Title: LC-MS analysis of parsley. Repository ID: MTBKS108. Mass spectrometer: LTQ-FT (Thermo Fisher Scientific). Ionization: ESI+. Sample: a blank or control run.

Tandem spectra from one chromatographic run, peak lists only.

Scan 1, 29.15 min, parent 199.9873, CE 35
m/z:68.878; int:149
m/z:81.089; int:177
m/z:82.988; int:228
m/z:83.957; int:293
m/z:85.945; int:127
m/z:94.004; int:176
m/z:97.918; int:364
m/z:99.981; int:128
m/z:107.039; int:213
m/z:108.072; int:285
m/z:110.979; int:224
m/z:112.039; int:286
m/z:122.122; int:187
m/z:158.853; int:10000
m/z:176.887; int:151
m/z:181.196; int:192
m/z:181.963; int:490
m/z:182.976; int:847

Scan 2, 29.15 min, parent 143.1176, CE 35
m/z:56.987; int:875
m/z:66.887; int:172
m/z:69.061; int:335
m/z:70.888; int:862
m/z:81.032; int:385
m/z:83.025; int:1451
m/z:85.061; int:412
m/z:97.023; int:1825
m/z:97.973; int:194
m/z:98.976; int:1226
m/z:101.023; int:223
m/z:101.929; int:5664
m/z:107.133; int:589
m/z:115.046; int:536
m/z:124.938; int:10000

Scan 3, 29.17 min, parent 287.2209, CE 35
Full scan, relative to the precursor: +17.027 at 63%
m/z:97.072; int:1073
m/z:124.933; int:2632
m/z:129.054; int:886
m/z:135.073; int:1564
m/z:162.959; int:2144
m/z:174.951; int:6680
m/z:186.864; int:1119
m/z:189.113; int:2749
m/z:199.069; int:1359
m/z:213.078; int:1543
m/z:222.853; int:2571
m/z:225.014; int:2498
m/z:241.185; int:860
m/z:242.058; int:1373
m/z:245.149; int:2247
m/z:245.886; int:2244
m/z:269.059; int:10000
m/z:270.762; int:2869

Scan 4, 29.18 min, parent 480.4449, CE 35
m/z:263.870; int:928
m/z:384.791; int:1697
m/z:391.874; int:2134
m/z:408.162; int:3018
m/z:418.275; int:1140
m/z:422.866; int:1157
m/z:434.974; int:1096
m/z:436.245; int:923
m/z:436.932; int:2228
m/z:438.683; int:1057
m/z:444.890; int:1284
m/z:450.388; int:2291
m/z:462.018; int:6772
m/z:462.797; int:10000

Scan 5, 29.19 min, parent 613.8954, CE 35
m/z:269.080; int:3032
m/z:499.877; int:3311
m/z:557.381; int:2349
m/z:567.820; int:4387
m/z:579.000; int:2546
m/z:596.068; int:6196
m/z:596.806; int:10000
m/z:599.126; int:2025

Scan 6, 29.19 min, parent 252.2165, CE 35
m/z:103.868; int:168
m/z:113.848; int:136
m/z:116.974; int:253
m/z:118.139; int:180
m/z:132.982; int:102
m/z:151.049; int:320
m/z:176.073; int:160
m/z:183.213; int:105
m/z:207.134; int:10000
m/z:208.193; int:192
m/z:210.834; int:3333
m/z:217.161; int:101
m/z:220.211; int:215
m/z:228.817; int:231
m/z:232.119; int:110
m/z:234.079; int:2629
m/z:235.274; int:456

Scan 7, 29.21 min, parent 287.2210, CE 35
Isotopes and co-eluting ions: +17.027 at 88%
m/z:110.888; int:2136
m/z:163.061; int:2566
m/z:174.894; int:5430
m/z:175.847; int:912
m/z:187.007; int:1172
m/z:188.958; int:1897
m/z:191.098; int:911
m/z:193.210; int:1226
m/z:203.017; int:1663
m/z:204.910; int:2330
m/z:222.860; int:1434
m/z:224.817; int:6621
m/z:227.160; int:2212
m/z:231.184; int:1949
m/z:251.305; int:851
m/z:259.312; int:1340
m/z:269.196; int:10000
m/z:271.094; int:2036

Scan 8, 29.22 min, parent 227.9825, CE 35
m/z:109.040; int:141
m/z:120.933; int:278
m/z:144.037; int:171
m/z:157.021; int:188
m/z:168.947; int:118
m/z:182.051; int:201
m/z:186.945; int:10000
m/z:190.813; int:148
m/z:192.234; int:145
m/z:204.841; int:137
m/z:209.121; int:753
m/z:210.129; int:1139

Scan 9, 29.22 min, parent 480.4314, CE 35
m/z:310.268; int:2400
m/z:349.052; int:1594
m/z:406.426; int:5234
m/z:417.001; int:1366
m/z:419.901; int:6782
m/z:433.971; int:2698
m/z:436.050; int:2135
m/z:439.207; int:1254
m/z:442.861; int:1150
m/z:444.162; int:1713
m/z:445.135; int:1895
m/z:450.512; int:9844
m/z:457.895; int:3733
m/z:463.130; int:10000

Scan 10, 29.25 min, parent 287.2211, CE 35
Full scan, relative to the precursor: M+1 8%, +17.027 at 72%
m/z:125.052; int:3213
m/z:165.159; int:1053
m/z:174.827; int:3992
m/z:177.193; int:2583
m/z:186.996; int:4382
m/z:203.186; int:1102
m/z:213.996; int:1003
m/z:217.195; int:1356
m/z:222.954; int:3035
m/z:225.097; int:4360
m/z:240.856; int:898
m/z:245.726; int:1394
m/z:251.083; int:3435
m/z:269.041; int:10000
m/z:270.039; int:4172
m/z:271.015; int:3689
m/z:273.004; int:1455
m/z:278.339; int:2444

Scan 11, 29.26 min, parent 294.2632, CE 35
m/z:173.067; int:144
m/z:230.887; int:181
m/z:248.960; int:10000
m/z:252.999; int:224
m/z:276.078; int:384

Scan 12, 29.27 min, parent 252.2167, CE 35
m/z:118.087; int:262
m/z:136.047; int:284
m/z:150.878; int:242
m/z:194.107; int:218
m/z:207.152; int:10000
m/z:209.103; int:198
m/z:210.923; int:3342
m/z:213.063; int:114
m/z:220.174; int:166
m/z:224.205; int:121
m/z:228.774; int:464
m/z:234.075; int:2798
m/z:235.194; int:461
m/z:236.037; int:125

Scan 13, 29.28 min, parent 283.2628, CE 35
m/z:80.904; int:419
m/z:94.961; int:1508
m/z:107.025; int:541
m/z:108.990; int:969
m/z:110.967; int:442
m/z:121.008; int:613
m/z:123.128; int:812
m/z:135.101; int:1216
m/z:137.160; int:546
m/z:149.112; int:865
m/z:151.088; int:433
m/z:163.059; int:427
m/z:165.201; int:406
m/z:185.125; int:331
m/z:241.172; int:1146
m/z:247.300; int:3596
m/z:265.262; int:10000
m/z:267.057; int:600

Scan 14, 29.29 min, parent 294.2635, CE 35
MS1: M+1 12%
m/z:172.866; int:209
m/z:231.080; int:130
m/z:235.050; int:166
m/z:236.137; int:139
m/z:249.039; int:10000
m/z:252.843; int:216
m/z:258.180; int:113
m/z:275.936; int:313
m/z:277.263; int:196
m/z:285.840; int:144

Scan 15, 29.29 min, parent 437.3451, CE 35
m/z:148.977; int:178
m/z:150.140; int:157
m/z:168.078; int:102
m/z:377.943; int:107
m/z:391.340; int:4150
m/z:392.135; int:10000
m/z:395.817; int:301
m/z:401.696; int:157
m/z:402.327; int:218
m/z:418.892; int:260
m/z:421.281; int:1085
m/z:423.515; int:281

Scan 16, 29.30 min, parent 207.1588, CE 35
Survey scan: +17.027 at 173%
m/z:88.981; int:2413
m/z:94.947; int:139
m/z:101.056; int:151
m/z:107.042; int:202
m/z:118.999; int:178
m/z:123.125; int:119
m/z:133.080; int:5059
m/z:145.059; int:3044
m/z:147.064; int:124
m/z:151.107; int:10000
m/z:160.890; int:163
m/z:163.102; int:182
m/z:165.876; int:343
m/z:189.142; int:1167
m/z:191.047; int:163

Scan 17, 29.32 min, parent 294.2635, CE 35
m/z:172.884; int:130
m/z:231.174; int:216
m/z:248.996; int:10000
m/z:252.716; int:290
m/z:276.068; int:265

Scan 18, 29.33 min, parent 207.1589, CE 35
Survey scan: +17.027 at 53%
m/z:87.002; int:104
m/z:89.027; int:2656
m/z:100.853; int:320
m/z:107.023; int:121
m/z:118.968; int:197
m/z:123.006; int:307
m/z:132.981; int:5493
m/z:137.036; int:139
m/z:145.073; int:3430
m/z:147.131; int:157
m/z:148.995; int:131
m/z:151.035; int:10000
m/z:160.942; int:197
m/z:163.008; int:215
m/z:189.150; int:867
m/z:191.050; int:231

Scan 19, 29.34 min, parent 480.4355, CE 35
m/z:209.070; int:4434
m/z:245.986; int:3738
m/z:408.940; int:1846
m/z:421.023; int:3325
m/z:435.116; int:3264
m/z:436.709; int:2333
m/z:441.793; int:3628
m/z:462.652; int:2068
m/z:463.545; int:6201
m/z:465.996; int:10000

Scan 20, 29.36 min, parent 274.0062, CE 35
m/z:120.899; int:3152
m/z:123.095; int:1888
m/z:148.991; int:2732
m/z:150.988; int:1959
m/z:159.075; int:1469
m/z:174.941; int:1421
m/z:177.166; int:2135
m/z:189.172; int:2002
m/z:203.209; int:2505
m/z:203.943; int:1649
m/z:217.233; int:10000
m/z:218.144; int:1078
m/z:229.068; int:3000
m/z:230.243; int:1805
m/z:231.778; int:1460
m/z:232.925; int:3611
m/z:242.263; int:1765
m/z:256.230; int:3423

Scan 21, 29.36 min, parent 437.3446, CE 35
m/z:149.092; int:556
m/z:191.235; int:388
m/z:270.942; int:265
m/z:298.881; int:479
m/z:338.170; int:208
m/z:377.979; int:401
m/z:379.057; int:172
m/z:391.433; int:5254
m/z:392.150; int:10000
m/z:393.212; int:283
m/z:395.721; int:443
m/z:398.694; int:207
m/z:400.859; int:161
m/z:406.235; int:430
m/z:418.827; int:184
m/z:419.434; int:319
m/z:420.119; int:241
m/z:421.448; int:230

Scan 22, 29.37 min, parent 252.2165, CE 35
m/z:138.093; int:131
m/z:150.091; int:122
m/z:176.050; int:243
m/z:179.891; int:200
m/z:181.064; int:206
m/z:189.068; int:382
m/z:207.089; int:10000
m/z:208.058; int:102
m/z:210.802; int:3201
m/z:213.881; int:199
m/z:224.045; int:289
m/z:228.910; int:473
m/z:234.074; int:3298
m/z:235.009; int:676
m/z:236.967; int:319
m/z:243.032; int:131

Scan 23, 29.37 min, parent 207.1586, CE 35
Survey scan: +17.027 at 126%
m/z:88.891; int:2001
m/z:107.106; int:129
m/z:116.900; int:110
m/z:118.919; int:213
m/z:123.018; int:240
m/z:133.061; int:5503
m/z:144.925; int:3774
m/z:150.999; int:10000
m/z:153.040; int:183
m/z:161.091; int:100
m/z:165.007; int:115
m/z:166.036; int:540
m/z:178.999; int:112
m/z:189.202; int:1094
m/z:190.859; int:190

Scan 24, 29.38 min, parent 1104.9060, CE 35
m/z:1040.170; int:10000

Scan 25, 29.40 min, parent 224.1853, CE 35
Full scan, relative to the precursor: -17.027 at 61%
m/z:154.059; int:160
m/z:177.056; int:108
m/z:178.063; int:500
m/z:182.801; int:9141
m/z:188.093; int:109
m/z:200.909; int:609
m/z:207.020; int:10000
m/z:208.022; int:995

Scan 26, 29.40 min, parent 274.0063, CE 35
m/z:94.912; int:1646
m/z:134.924; int:3523
m/z:159.147; int:1588
m/z:159.926; int:1092
m/z:163.205; int:4116
m/z:183.082; int:1100
m/z:186.000; int:962
m/z:192.203; int:1611
m/z:201.006; int:2637
m/z:203.023; int:2913
m/z:210.990; int:2051
m/z:228.284; int:3240
m/z:229.960; int:850
m/z:232.921; int:6821
m/z:238.070; int:3477
m/z:245.106; int:1178
m/z:245.963; int:1896
m/z:256.213; int:10000

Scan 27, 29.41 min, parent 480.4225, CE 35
m/z:190.044; int:2769
m/z:331.232; int:6470
m/z:374.249; int:3682
m/z:375.115; int:2612
m/z:382.183; int:3508
m/z:433.758; int:5122
m/z:449.901; int:2542
m/z:462.294; int:10000
m/z:463.279; int:4080

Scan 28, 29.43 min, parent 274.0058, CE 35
m/z:84.974; int:914
m/z:109.036; int:3313
m/z:146.061; int:1598
m/z:149.144; int:1451
m/z:162.980; int:1356
m/z:176.949; int:6313
m/z:189.012; int:2239
m/z:191.212; int:2822
m/z:202.046; int:2625
m/z:203.087; int:4087
m/z:204.150; int:1235
m/z:217.237; int:10000
m/z:227.215; int:898
m/z:229.119; int:1442
m/z:229.737; int:960
m/z:238.236; int:1235
m/z:255.162; int:6045
m/z:256.239; int:4324

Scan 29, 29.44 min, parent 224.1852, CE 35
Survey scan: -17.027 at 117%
m/z:164.213; int:156
m/z:165.041; int:227
m/z:177.966; int:876
m/z:182.184; int:538
m/z:182.940; int:7139
m/z:200.865; int:415
m/z:204.115; int:120
m/z:206.968; int:10000
m/z:208.137; int:1429
m/z:209.934; int:159

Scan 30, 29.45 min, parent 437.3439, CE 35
m/z:168.044; int:173
m/z:271.118; int:104
m/z:284.108; int:182
m/z:391.139; int:4097
m/z:392.032; int:10000
m/z:393.894; int:120
m/z:394.800; int:189
m/z:396.021; int:205
m/z:401.033; int:422
m/z:419.079; int:455
m/z:420.072; int:282
m/z:424.037; int:109

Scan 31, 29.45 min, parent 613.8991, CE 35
m/z:283.844; int:2034
m/z:573.201; int:3386
m/z:578.275; int:10000
m/z:594.038; int:2026
m/z:595.255; int:1353

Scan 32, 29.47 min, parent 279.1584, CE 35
m/z:101.028; int:107
m/z:149.027; int:2893
m/z:161.208; int:102
m/z:165.147; int:155
m/z:167.028; int:895
m/z:204.783; int:10000
m/z:219.118; int:178
m/z:221.157; int:285
m/z:223.150; int:204
m/z:233.155; int:262
m/z:237.027; int:183
m/z:237.889; int:604
m/z:256.062; int:179
m/z:261.251; int:823
m/z:264.078; int:115

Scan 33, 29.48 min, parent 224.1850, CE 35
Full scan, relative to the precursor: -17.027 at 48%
m/z:121.019; int:104
m/z:164.132; int:308
m/z:164.918; int:403
m/z:177.004; int:113
m/z:178.052; int:435
m/z:179.822; int:233
m/z:182.887; int:8682
m/z:200.857; int:482
m/z:203.903; int:292
m/z:206.253; int:1312
m/z:207.101; int:10000
m/z:208.008; int:1309
m/z:210.095; int:115

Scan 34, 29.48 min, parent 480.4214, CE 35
m/z:295.075; int:2024
m/z:391.052; int:4822
m/z:406.868; int:3457
m/z:434.971; int:1208
m/z:435.909; int:2328
m/z:438.906; int:2325
m/z:444.172; int:748
m/z:456.361; int:944
m/z:461.807; int:10000
m/z:462.747; int:1024

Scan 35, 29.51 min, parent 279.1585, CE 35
m/z:94.871; int:282
m/z:148.940; int:3267
m/z:163.103; int:128
m/z:166.981; int:723
m/z:201.102; int:200
m/z:204.965; int:10000
m/z:209.205; int:151
m/z:232.877; int:165
m/z:237.879; int:1226
m/z:243.254; int:143
m/z:250.861; int:283
m/z:261.206; int:1487

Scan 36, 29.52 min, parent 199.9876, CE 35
m/z:69.978; int:163
m/z:82.004; int:172
m/z:83.049; int:269
m/z:84.065; int:221
m/z:88.056; int:132
m/z:94.037; int:156
m/z:96.017; int:151
m/z:97.024; int:264
m/z:98.015; int:370
m/z:99.950; int:197
m/z:107.066; int:130
m/z:111.073; int:321
m/z:112.002; int:149
m/z:122.101; int:178
m/z:158.908; int:10000
m/z:181.200; int:341
m/z:182.089; int:397
m/z:183.056; int:616

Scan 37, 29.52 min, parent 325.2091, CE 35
m/z:212.104; int:257
m/z:213.112; int:293
m/z:268.128; int:3511
m/z:269.242; int:10000
m/z:279.016; int:206
m/z:280.119; int:546
m/z:283.091; int:147
m/z:307.029; int:450

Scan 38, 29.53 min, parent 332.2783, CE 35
m/z:141.103; int:739
m/z:179.155; int:610
m/z:226.791; int:710
m/z:231.244; int:949
m/z:234.226; int:710
m/z:254.052; int:632
m/z:256.097; int:634
m/z:272.227; int:1738
m/z:273.097; int:3579
m/z:278.779; int:1077
m/z:287.292; int:3025
m/z:288.069; int:980
m/z:291.015; int:3535
m/z:302.889; int:664
m/z:309.783; int:668
m/z:314.038; int:10000
m/z:314.812; int:682
m/z:316.989; int:1050

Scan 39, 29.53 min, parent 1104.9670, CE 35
m/z:1020.789; int:10000

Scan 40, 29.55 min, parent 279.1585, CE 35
m/z:136.960; int:142
m/z:139.040; int:122
m/z:148.927; int:3098
m/z:160.953; int:110
m/z:163.068; int:113
m/z:167.006; int:670
m/z:201.122; int:162
m/z:204.847; int:10000
m/z:220.016; int:148
m/z:221.241; int:542
m/z:223.022; int:161
m/z:233.024; int:223
m/z:237.251; int:257
m/z:237.943; int:471
m/z:243.181; int:362
m/z:261.179; int:928
m/z:264.892; int:114

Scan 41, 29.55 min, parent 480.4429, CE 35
m/z:332.952; int:3467
m/z:357.855; int:3811
m/z:411.049; int:3982
m/z:417.183; int:1940
m/z:419.242; int:5977
m/z:421.211; int:4856
m/z:435.140; int:7485
m/z:438.853; int:5771
m/z:443.930; int:1593
m/z:461.710; int:10000
m/z:462.364; int:4670

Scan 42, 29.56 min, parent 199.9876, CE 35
m/z:96.110; int:152
m/z:96.947; int:128
m/z:97.985; int:152
m/z:99.870; int:105
m/z:108.065; int:112
m/z:109.886; int:130
m/z:110.974; int:270
m/z:111.880; int:149
m/z:122.054; int:132
m/z:158.836; int:10000
m/z:163.115; int:147
m/z:176.849; int:118
m/z:181.130; int:134
m/z:182.028; int:498
m/z:182.930; int:433

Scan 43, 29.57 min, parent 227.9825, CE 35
m/z:121.020; int:190
m/z:168.909; int:160
m/z:181.945; int:103
m/z:186.929; int:10000
m/z:191.214; int:325
m/z:193.095; int:239
m/z:209.106; int:818
m/z:210.035; int:854
m/z:211.015; int:169

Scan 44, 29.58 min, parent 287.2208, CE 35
m/z:125.002; int:2234
m/z:161.073; int:1215
m/z:177.133; int:1577
m/z:185.137; int:1547
m/z:198.945; int:5684
m/z:211.181; int:1241
m/z:223.038; int:2003
m/z:224.968; int:3301
m/z:227.003; int:2566
m/z:241.217; int:1686
m/z:245.295; int:2280
m/z:246.033; int:3916
m/z:250.742; int:1074
m/z:259.089; int:1777
m/z:269.097; int:10000
m/z:269.982; int:5127
m/z:270.945; int:1293
m/z:272.099; int:2209

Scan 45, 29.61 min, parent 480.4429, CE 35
m/z:300.077; int:1641
m/z:388.164; int:1906
m/z:407.711; int:8848
m/z:434.412; int:1226
m/z:435.204; int:3403
m/z:445.374; int:2993
m/z:462.019; int:10000
m/z:463.199; int:4985

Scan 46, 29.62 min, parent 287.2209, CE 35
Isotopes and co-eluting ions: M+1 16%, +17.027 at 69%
m/z:106.956; int:1223
m/z:111.048; int:1561
m/z:124.926; int:1581
m/z:161.018; int:2087
m/z:174.934; int:3542
m/z:187.001; int:2037
m/z:188.931; int:1749
m/z:199.145; int:2291
m/z:223.084; int:1145
m/z:225.043; int:2759
m/z:231.234; int:1108
m/z:241.123; int:1532
m/z:242.234; int:2544
m/z:245.092; int:1011
m/z:246.079; int:1626
m/z:269.103; int:10000
m/z:269.950; int:3110
m/z:270.930; int:1815

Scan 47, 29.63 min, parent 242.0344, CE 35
m/z:94.856; int:631
m/z:102.131; int:457
m/z:108.855; int:626
m/z:123.008; int:557
m/z:135.097; int:1486
m/z:139.988; int:370
m/z:148.935; int:806
m/z:153.857; int:407
m/z:186.160; int:342
m/z:196.052; int:1826
m/z:197.102; int:1028
m/z:197.955; int:450
m/z:200.843; int:10000
m/z:205.229; int:2280
m/z:218.784; int:652
m/z:223.284; int:4167
m/z:224.063; int:2162
m/z:225.032; int:704

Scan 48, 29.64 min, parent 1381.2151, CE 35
m/z:1205.352; int:3293
m/z:1262.961; int:10000

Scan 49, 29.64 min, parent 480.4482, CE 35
m/z:295.234; int:5200
m/z:348.185; int:1583
m/z:385.897; int:1748
m/z:388.238; int:2849
m/z:393.294; int:10000
m/z:416.486; int:2225
m/z:420.169; int:2532
m/z:421.352; int:3005
m/z:437.163; int:2065
m/z:444.127; int:3108
m/z:457.810; int:1581
m/z:462.013; int:2690
m/z:464.076; int:2214
m/z:465.238; int:2036

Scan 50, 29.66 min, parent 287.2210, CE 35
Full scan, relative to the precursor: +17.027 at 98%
m/z:107.057; int:827
m/z:124.972; int:1399
m/z:160.926; int:695
m/z:174.927; int:4460
m/z:177.007; int:2294
m/z:189.093; int:1273
m/z:199.165; int:2219
m/z:214.895; int:913
m/z:216.135; int:444
m/z:222.919; int:996
m/z:224.987; int:4160
m/z:227.013; int:820
m/z:233.274; int:526
m/z:245.176; int:1305
m/z:263.954; int:682
m/z:269.166; int:10000
m/z:269.975; int:3240
m/z:271.956; int:836

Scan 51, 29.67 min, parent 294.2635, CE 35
m/z:172.970; int:131
m/z:230.863; int:229
m/z:249.085; int:10000
m/z:250.959; int:106
m/z:253.045; int:565
m/z:253.947; int:177
m/z:275.904; int:322
m/z:276.820; int:363

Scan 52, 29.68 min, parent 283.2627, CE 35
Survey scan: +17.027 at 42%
m/z:80.945; int:627
m/z:94.939; int:1405
m/z:97.011; int:982
m/z:109.059; int:1334
m/z:121.014; int:690
m/z:123.048; int:659
m/z:134.934; int:1501
m/z:142.861; int:485
m/z:149.085; int:1788
m/z:151.107; int:461
m/z:163.050; int:955
m/z:199.114; int:501
m/z:241.178; int:782
m/z:247.199; int:4192
m/z:251.027; int:457
m/z:265.174; int:10000
m/z:266.152; int:756
m/z:267.071; int:750

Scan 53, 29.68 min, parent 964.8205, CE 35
m/z:702.974; int:10000

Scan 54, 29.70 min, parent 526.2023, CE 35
m/z:300.149; int:4668
m/z:302.343; int:4475
m/z:428.326; int:9980
m/z:435.102; int:2256
m/z:466.882; int:10000
m/z:479.993; int:2461
m/z:480.957; int:2250
m/z:483.108; int:4045
m/z:490.202; int:2460
m/z:498.575; int:6182
m/z:507.838; int:8237
m/z:509.547; int:2452

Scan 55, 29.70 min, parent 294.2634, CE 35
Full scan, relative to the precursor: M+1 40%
m/z:172.950; int:219
m/z:230.965; int:105
m/z:248.958; int:10000
m/z:252.924; int:372
m/z:276.126; int:505
m/z:277.315; int:115

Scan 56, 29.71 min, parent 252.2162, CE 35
m/z:105.003; int:232
m/z:146.124; int:108
m/z:151.039; int:378
m/z:176.223; int:100
m/z:195.944; int:377
m/z:207.087; int:10000
m/z:210.978; int:3904
m/z:228.785; int:660
m/z:233.994; int:3696
m/z:235.028; int:601
m/z:236.016; int:136
m/z:237.004; int:277

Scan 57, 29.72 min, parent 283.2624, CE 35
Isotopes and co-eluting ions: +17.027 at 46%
m/z:95.011; int:2126
m/z:97.073; int:584
m/z:109.139; int:1545
m/z:120.975; int:1329
m/z:123.150; int:676
m/z:135.048; int:1935
m/z:136.972; int:675
m/z:149.094; int:1688
m/z:151.031; int:732
m/z:163.122; int:1248
m/z:177.110; int:573
m/z:219.177; int:687
m/z:236.975; int:903
m/z:241.116; int:1486
m/z:242.058; int:686
m/z:247.278; int:5679
m/z:265.204; int:10000
m/z:266.872; int:793

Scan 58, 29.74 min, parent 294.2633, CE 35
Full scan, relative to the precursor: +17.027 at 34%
m/z:115.097; int:117
m/z:172.939; int:192
m/z:231.203; int:126
m/z:249.033; int:10000
m/z:252.839; int:144
m/z:275.968; int:303
m/z:277.033; int:176

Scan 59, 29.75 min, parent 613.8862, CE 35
m/z:280.892; int:2182
m/z:281.976; int:2843
m/z:357.272; int:10000
m/z:359.079; int:4614
m/z:487.091; int:8022
m/z:554.037; int:3068
m/z:595.879; int:4154

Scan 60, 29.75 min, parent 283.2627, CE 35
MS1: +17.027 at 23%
m/z:80.922; int:724
m/z:83.087; int:588
m/z:94.953; int:1466
m/z:109.019; int:1315
m/z:121.145; int:786
m/z:123.040; int:689
m/z:135.015; int:1790
m/z:149.100; int:1915
m/z:151.120; int:922
m/z:163.145; int:771
m/z:165.050; int:562
m/z:169.087; int:598
m/z:237.091; int:783
m/z:241.184; int:1208
m/z:247.182; int:4478
m/z:265.146; int:10000
m/z:265.917; int:570
m/z:267.051; int:480
